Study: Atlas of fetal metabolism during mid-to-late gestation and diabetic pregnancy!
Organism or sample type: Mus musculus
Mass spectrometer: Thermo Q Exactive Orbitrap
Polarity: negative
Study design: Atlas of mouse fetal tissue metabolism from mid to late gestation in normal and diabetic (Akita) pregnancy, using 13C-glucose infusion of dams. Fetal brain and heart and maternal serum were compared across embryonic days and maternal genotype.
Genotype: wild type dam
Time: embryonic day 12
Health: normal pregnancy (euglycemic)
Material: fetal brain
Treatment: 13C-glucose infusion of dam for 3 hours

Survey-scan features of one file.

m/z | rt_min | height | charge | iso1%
195.9593 | 9.55 | 5.2e4 | - | -
206.9789 | 9.55 | 4.7e4 | - | -
178.9016 | 9.55 | 4.6e4 | - | -
546.4995 | 9.55 | 4.4e4 | 2 | 64
665.2111 | 9.55 | 4.1e4 | - | -
196.9895 | 9.55 | 4.0e4 | - | -
135.0351 | 9.55 | 3.5e4 | - | -
641.9089 | 9.55 | 3.1e4 | - | -
232.9781 | 9.55 | 3.0e4 | - | -
97.4907 | 9.55 | 2.3e4 | - | -
310.9864 | 9.55 | 2.2e4 | - | -
169.0854 | 9.55 | 2.1e4 | - | -
246.9602 | 9.55 | 2.0e4 | - | -
113.0591 | 9.55 | 1.8e4 | - | -
372.0335 | 9.60 | 2.1e5 | - | -
532.9721 | 9.60 | 2.0e5 | 1 | 29
284.9768 | 9.60 | 1.9e5 | 2 | 33
528.4555 | 9.60 | 1.8e5 | 1 | 30
570.9603 | 9.60 | 1.7e5 | 1 | 34
276.9793 | 9.60 | 1.6e5 | 2 | 32
543.9318 | 9.60 | 1.6e5 | 1 | 21
264.9791 | 9.60 | 1.5e5 | 2 | 48
265.9828 | 9.60 | 1.2e5 | 2 | 29
373.0370 | 9.60 | 9.8e4 | - | -
158.9233 | 9.60 | 9.8e4 | - | -
429.0299 | 9.60 | 7.7e4 | 1 | 42
500.9695 | 9.60 | 7.6e4 | - | -
392.9011 | 9.60 | 6.5e4 | - | -
431.0370 | 9.60 | 6.0e4 | - | -
374.0400 | 9.60 | 6.0e4 | - | -
535.9442 | 9.60 | 5.6e4 | 2 | 56
456.0193 | 9.60 | 4.9e4 | - | -
505.6820 | 9.60 | 4.6e4 | - | -
126.4973 | 9.60 | 4.3e4 | - | -
260.8584 | 9.60 | 3.6e4 | - | -
587.9744 | 9.60 | 3.2e4 | - | -
295.0226 | 9.60 | 3.1e4 | - | -
158.9183 | 9.60 | 2.9e4 | - | -
206.9331 | 9.60 | 2.9e4 | - | -
272.4793 | 9.60 | 2.7e4 | - | -
279.4488 | 9.60 | 2.7e4 | - | -
449.0311 | 9.60 | 2.5e4 | - | -
614.9461 | 9.60 | 2.4e4 | - | -
442.9723 | 9.60 | 2.4e4 | - | -
735.9775 | 9.60 | 2.4e4 | - | -
200.9922 | 9.60 | 2.2e4 | - | -
213.0768 | 9.60 | 1.9e4 | - | -
725.9079 | 9.60 | 1.6e4 | - | -
182.9757 | 9.60 | 1.6e4 | - | -
545.9652 | 9.65 | 1.9e5 | 1 | 26
177.0411 | 9.65 | 1.5e5 | - | -
565.9579 | 9.65 | 1.2e5 | 2 | 55
408.0097 | 9.65 | 1.1e5 | 1 | 24
505.9463 | 9.65 | 1.1e5 | - | -
407.0067 | 9.65 | 8.2e4 | - | -
135.0238 | 9.65 | 7.9e4 | - | -
505.9542 | 9.65 | 7.7e4 | - | -
308.9767 | 9.65 | 7.4e4 | - | -
781.4540 | 9.65 | 7.0e4 | 2 | 81
770.4673 | 9.65 | 6.5e4 | 2 | 76
524.9586 | 9.65 | 5.9e4 | - | -
506.1091 | 9.65 | 5.6e4 | - | -
178.0445 | 9.65 | 4.5e4 | - | -
766.0145 | 9.65 | 4.3e4 | - | -
830.4425 | 9.65 | 4.2e4 | 2 | 75
318.9989 | 9.65 | 4.1e4 | - | -
465.4728 | 9.65 | 4.1e4 | - | -
273.0117 | 9.65 | 3.9e4 | - | -
323.0267 | 9.65 | 3.9e4 | - | -
561.9427 | 9.65 | 3.0e4 | - | -
584.9334 | 9.65 | 2.6e4 | - | -
748.0513 | 9.65 | 2.0e4 | - | -
254.2476 | 9.65 | 1.4e4 | - | -
254.9899 | 9.70 | 2.0e5 | - | -
356.9976 | 9.70 | 1.2e5 | 1 | 26
549.9353 | 9.70 | 1.0e5 | 1 | 35
576.9455 | 9.70 | 9.6e4 | 2 | 50
467.0418 | 9.70 | 8.9e4 | 1 | 34
230.9953 | 9.70 | 3.0e4 | - | -
583.9625 | 9.70 | 2.9e4 | - | -
317.0973 | 9.70 | 2.5e4 | - | -
717.0725 | 9.70 | 2.0e4 | - | -
742.0649 | 9.76 | 1.2e5 | 1 | 34
313.0332 | 9.76 | 6.7e4 | - | -
135.0696 | 9.76 | 6.0e4 | - | -
198.9866 | 9.76 | 5.7e4 | - | -
373.0983 | 9.76 | 5.2e4 | - | -
538.9466 | 9.76 | 3.5e4 | 2 | 62
282.0274 | 9.76 | 3.4e4 | - | -
587.9347 | 9.76 | 3.4e4 | - | -
309.5049 | 9.76 | 3.2e4 | - | -
139.0052 | 9.76 | 2.3e4 | - | -
154.9969 | 9.76 | 2.2e4 | - | -
363.0179 | 9.76 | 2.1e4 | - | -
155.0081 | 9.76 | 1.9e4 | - | -
407.0509 | 9.81 | 7.4e4 | - | -
275.0870 | 9.81 | 6.4e4 | - | -
349.0525 | 9.81 | 5.1e4 | - | -
183.0284 | 9.81 | 4.7e4 | - | -
225.0138 | 9.81 | 2.6e4 | - | -
393.0057 | 9.87 | 2.0e5 | 1 | 22
274.1396 | 9.87 | 1.2e5 | - | -
500.0800 | 9.87 | 7.9e4 | - | -
647.9125 | 9.87 | 5.9e4 | - | -
302.1457 | 9.87 | 5.8e4 | - | -
396.0151 | 9.87 | 5.4e4 | - | -
563.1098 | 9.87 | 4.0e4 | - | -
149.0073 | 9.87 | 4.0e4 | - | -
182.8983 | 9.87 | 3.8e4 | - | -
339.0345 | 9.87 | 2.6e4 | - | -
235.0444 | 9.87 | 2.3e4 | - | -
565.9141 | 9.87 | 2.1e4 | - | -
136.0135 | 9.87 | 2.0e4 | - | -
511.1023 | 9.92 | 1.2e5 | 1 | 21
130.0311 | 9.92 | 9.4e4 | - | -
289.9935 | 9.92 | 6.1e4 | - | -
495.1080 | 9.92 | 3.3e4 | - | -
443.0142 | 9.92 | 3.3e4 | - | -
182.9792 | 9.92 | 2.8e4 | - | -
303.0959 | 9.92 | 2.0e4 | - | -
745.8911 | 9.92 | 1.8e4 | - | -
263.0404 | 9.92 | 1.8e4 | - | -
571.9181 | 9.92 | 1.5e4 | - | -
96.9712 | 9.92 | 1.4e4 | - | -
173.0438 | 9.92 | 1.4e4 | - | -
492.0837 | 9.98 | 1.3e5 | - | -
325.0632 | 9.98 | 9.2e4 | - | -
607.1712 | 9.98 | 7.4e4 | - | -
461.0249 | 9.98 | 6.1e4 | - | -
216.9269 | 9.98 | 5.9e4 | - | -
282.9611 | 9.98 | 5.6e4 | - | -
370.9766 | 9.98 | 5.0e4 | - | -
262.9617 | 9.98 | 4.3e4 | - | -
423.0403 | 9.98 | 4.0e4 | - | -
154.9732 | 9.98 | 3.6e4 | - | -
158.9423 | 9.98 | 3.4e4 | - | -
288.0822 | 9.98 | 3.3e4 | - | -
182.9281 | 9.98 | 2.2e4 | - | -
136.9477 | 9.98 | 2.1e4 | - | -
395.0219 | 9.98 | 2.0e4 | - | -
198.9161 | 9.98 | 1.5e4 | - | -
338.0645 | 10.03 | 2.0e5 | - | -
330.0213 | 10.03 | 1.2e5 | - | -
168.9795 | 10.03 | 7.0e4 | - | -
505.0742 | 10.03 | 4.5e4 | - | -
182.0080 | 10.03 | 4.3e4 | - | -
195.0064 | 10.03 | 3.7e4 | - | -
226.9402 | 10.03 | 2.1e4 | - | -
211.9949 | 10.09 | 2.0e5 | - | -
580.5387 | 10.09 | 3.9e4 | 2 | 67
618.5355 | 10.09 | 3.6e4 | 2 | 67
753.0789 | 10.09 | 3.0e4 | - | -
807.0934 | 10.09 | 2.1e4 | - | -
629.5264 | 10.09 | 2.1e4 | - | -
199.0962 | 10.09 | 1.5e4 | - | -
152.0700 | 10.09 | 1.4e4 | - | -
236.0219 | 10.15 | 1.9e5 | - | -
667.0610 | 10.15 | 1.8e5 | 1 | 49
289.0664 | 10.15 | 1.7e5 | - | -
200.9847 | 10.15 | 1.4e5 | - | -
731.0985 | 10.15 | 1.3e5 | 1 | 29
569.5484 | 10.15 | 1.0e5 | 2 | 72
611.1822 | 10.15 | 8.6e4 | - | -
182.9544 | 10.15 | 7.2e4 | - | -
182.9360 | 10.15 | 5.6e4 | - | -
182.9867 | 10.15 | 5.6e4 | - | -
655.1067 | 10.15 | 5.3e4 | - | -
313.0024 | 10.15 | 4.3e4 | - | -
929.2079 | 10.15 | 3.9e4 | - | -
182.9454 | 10.15 | 2.9e4 | - | -
876.6261 | 10.15 | 2.4e4 | - | -
978.1932 | 10.15 | 2.4e4 | - | -
140.0700 | 10.15 | 2.4e4 | - | -
70.3481 | 10.15 | 2.3e4 | - | -
184.0597 | 10.15 | 2.1e4 | - | -
797.1336 | 10.15 | 2.0e4 | - | -
747.0668 | 10.15 | 1.9e4 | - | -
78.7921 | 10.15 | 1.6e4 | - | -
74.0231 | 10.15 | 1.5e4 | - | -
184.9679 | 10.15 | 1.5e4 | - | -
269.2474 | 10.15 | 1.3e4 | - | -
173.1167 | 10.15 | 1.3e4 | - | -
141.0903 | 10.15 | 1.3e4 | - | -
123.9003 | 10.15 | 1.2e4 | - | -
320.0604 | 10.20 | 1.5e5 | 1 | 29
917.2160 | 10.20 | 9.6e4 | 2 | 80
118.9968 | 10.20 | 6.2e4 | - | -
649.0938 | 10.20 | 5.6e4 | 1 | 29
254.9803 | 10.20 | 5.5e4 | - | -
966.2027 | 10.20 | 5.1e4 | - | -
333.0267 | 10.20 | 4.7e4 | - | -
380.0128 | 10.20 | 4.4e4 | - | -
822.2294 | 10.20 | 4.2e4 | 1 | 46
156.0032 | 10.20 | 4.2e4 | - | -
307.1497 | 10.20 | 4.1e4 | - | -
152.7866 | 10.20 | 3.5e4 | - | -
622.1245 | 10.20 | 2.9e4 | - | -
318.0923 | 10.20 | 2.8e4 | - | -
205.0335 | 10.20 | 2.8e4 | - | -
203.0419 | 10.20 | 2.3e4 | - | -
